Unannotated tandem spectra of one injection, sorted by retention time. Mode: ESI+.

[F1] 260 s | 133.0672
abundant (over 50%): 133.065
less abundant (10 to 50%): 105.069 103.057 115.058
low abundance (up to 10%): 131.053 106.079 94.038 114.101 117.094

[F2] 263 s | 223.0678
abundant (over 50%): 207.033
less abundant (10 to 50%): 209.028 135.118 191.001 208.032 214.991 121.067 135.037 146.999 209.080 205.060 207.139 210.011 170.038 202.013 206.240 101.952 133.105

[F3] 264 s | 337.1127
abundant (over 50%): 218.111 335.179 335.217 181.084 185.057 250.104 319.145 199.053 248.080 95.046 127.080 151.077 298.108 305.191 130.099 233.102 290.173 334.962

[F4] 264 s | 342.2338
abundant (over 50%): 249.185 171.101 267.195 324.216 228.123 268.191
less abundant (10 to 50%): 200.127 189.111 163.076 193.157 250.186 203.178 182.116 105.034 175.148 325.222 296.223 229.126

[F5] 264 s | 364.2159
abundant (over 50%): 164.081 163.078
less abundant (10 to 50%): 105.066 142.120 165.086 357.232 95.085 227.037 117.068 149.133 153.088 273.175 289.178 157.014 289.127 223.170 269.083 135.118

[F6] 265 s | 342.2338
abundant (over 50%): 249.185 171.101 163.076 228.123
less abundant (10 to 50%): 267.195 324.216 189.113 268.191 193.158 250.184 182.117 123.082 125.096 200.127 105.034 231.174 296.220 175.149

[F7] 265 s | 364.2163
abundant (over 50%): 291.192 163.073 165.078 209.100 293.134 267.094 323.071 251.127 280.143 307.193 105.037 211.135 249.152 274.044 211.106 243.093 272.121 189.115

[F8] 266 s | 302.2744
abundant (over 50%): 266.248
less abundant (10 to 50%): 267.249 284.261
low abundance (up to 10%): 236.240 264.230 284.221 265.233 183.171 237.244 124.993 234.229 107.073 261.804 268.260 272.148 97.108 121.087 271.089

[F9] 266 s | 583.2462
abundant (over 50%): 177.111 143.087 199.128 102.068 243.147 580.342 232.128
less abundant (10 to 50%): 118.082 121.102 581.345 131.069 170.077 124.082 109.061 207.057 512.393 123.082 133.089

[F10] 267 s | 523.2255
abundant (over 50%): 521.338 117.073 498.493 521.263
less abundant (10 to 50%): 105.035 519.003 119.084 213.130 314.097 325.190 100.113 140.044 478.695 499.010 99.040 121.098 129.067 251.234

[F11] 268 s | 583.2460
abundant (over 50%): 133.087 219.126 143.085 128.060 445.699 365.130 581.324 135.083 523.213 580.353
less abundant (10 to 50%): 165.091 410.752 129.062 222.132 390.071 395.000 402.221 97.053

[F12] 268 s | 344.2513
abundant (over 50%): 163.075
less abundant (10 to 50%): 105.035 164.078 273.182
low abundance (up to 10%): 151.106 326.230 291.196 342.262 159.075 233.156 208.140 267.191 314.117 325.212 155.099 171.097 207.137 247.163

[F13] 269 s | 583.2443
abundant (over 50%): 581.354 201.131 102.065 133.084 523.217 403.170 212.138 137.136 141.121 193.070 537.834 168.104 169.090
less abundant (10 to 50%): 117.073 196.124 544.644 160.076 211.062

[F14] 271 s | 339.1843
abundant (over 50%): 337.105
less abundant (10 to 50%): 289.188 239.059
low abundance (up to 10%): 205.125 178.131 237.108 157.096 301.189 163.114 310.200 159.092 298.153 305.209 265.193 275.207 143.095 179.004 286.190

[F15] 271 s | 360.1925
abundant (over 50%): 163.075
less abundant (10 to 50%): 105.034
low abundance (up to 10%): 357.307 125.097 107.074 106.060 254.088 309.199 139.080 317.208 169.124 171.098 164.083 305.170 116.062 123.015 207.095 256.013

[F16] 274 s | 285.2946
abundant (over 50%): 240.231
less abundant (10 to 50%): 244.239 145.100 139.113 249.111 106.087 110.977 117.000 274.165 155.104 239.007 241.228 113.059 187.023 204.854 98.982 171.032 225.222

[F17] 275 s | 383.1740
abundant (over 50%): 323.148 178.095 324.149 340.065
less abundant (10 to 50%): 281.183 205.088 286.287 381.265 131.087 250.047 149.067 257.131 296.172 361.136 121.102 177.087 213.075 105.071

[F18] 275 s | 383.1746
abundant (over 50%): 323.148
less abundant (10 to 50%): 105.039 151.050 160.993 214.136 232.077 258.104 256.161 277.100 294.120 105.067 119.093 131.026 135.081 143.105 149.028 365.234 125.095

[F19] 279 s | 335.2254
abundant (over 50%): 150.063 149.058 333.204 317.210
less abundant (10 to 50%): 211.093 279.237 317.284 332.322 312.270 317.148 298.270 315.200 117.066 200.152 236.077 287.109 221.966 267.094

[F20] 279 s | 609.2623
abundant (over 50%): 607.293 264.170 337.104 263.153 574.557 296.155 130.067 166.080 269.132 404.681 580.544 128.067 177.113 251.130 303.204 390.189 479.104 209.077

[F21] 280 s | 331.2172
abundant (over 50%): 149.060
less abundant (10 to 50%): 189.111 171.102 277.214 105.033 125.095 150.063 97.098 121.098
low abundance (up to 10%): 295.224 149.132 233.196 172.104 313.209 160.056 173.101 189.173 190.117

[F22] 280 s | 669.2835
abundant (over 50%): 353.200 169.104 500.890 153.100 244.146 418.749 622.765 179.088 193.090 313.694 129.065 185.133 261.144 384.125 156.094 263.160 293.226 323.093

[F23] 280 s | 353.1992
abundant (over 50%): 207.109 333.208 236.096 304.747
less abundant (10 to 50%): 269.158 285.276 222.049 292.185 213.121 274.139 169.067 181.129 198.123 269.109 279.233 291.190 295.153 312.038

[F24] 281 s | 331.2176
abundant (over 50%): 149.060 171.102
less abundant (10 to 50%): 189.112 105.034 279.192 125.096 280.192 309.168 172.103
low abundance (up to 10%): 278.214 295.219 141.091 293.210 313.201 297.203 241.040 241.188 97.102

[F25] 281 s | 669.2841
abundant (over 50%): 669.275
less abundant (10 to 50%): 169.103 141.068 143.072
low abundance (up to 10%): 161.051 355.077 197.051 246.154 463.872 227.140 151.113 267.149 173.054 505.199 546.185 665.442 105.033 481.292

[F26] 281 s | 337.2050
abundant (over 50%): 335.216
less abundant (10 to 50%): 277.180 117.071 135.046 211.057 239.118 132.057 235.006 301.182 239.164 327.277 223.078 321.190 153.100 181.952 185.943 211.088 297.052

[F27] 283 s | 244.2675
abundant (over 50%): 244.264
less abundant (10 to 50%): 105.032
low abundance (up to 10%): 191.105 171.139 180.095 208.109 226.130 192.077 212.092 108.046 168.819 227.210 124.121 145.079 160.986 163.150 196.133 113.061

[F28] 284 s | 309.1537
abundant (over 50%): 191.108 267.103 161.059 229.086 255.103 162.067 178.076 291.192 131.050 141.070 269.144 277.123
less abundant (10 to 50%): 169.099 103.055 307.184 214.063 185.095 207.083

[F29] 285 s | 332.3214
abundant (over 50%): 149.059
less abundant (10 to 50%): 105.033 150.063 155.102
low abundance (up to 10%): 283.097 295.081 297.141 121.102 224.095 247.054 270.281 137.057 221.960 147.113 175.105 220.219 247.135 179.996

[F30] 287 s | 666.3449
abundant (over 50%): 649.306 155.071
less abundant (10 to 50%): 650.310 217.105 173.080
low abundance (up to 10%): 156.073 127.074 111.045 651.309 344.129 369.165 137.057 467.231

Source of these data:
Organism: Homo sapiens
Instrument: maXis
Preparation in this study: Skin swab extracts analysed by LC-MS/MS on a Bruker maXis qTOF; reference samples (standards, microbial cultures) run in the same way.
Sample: material: skin swab
Project: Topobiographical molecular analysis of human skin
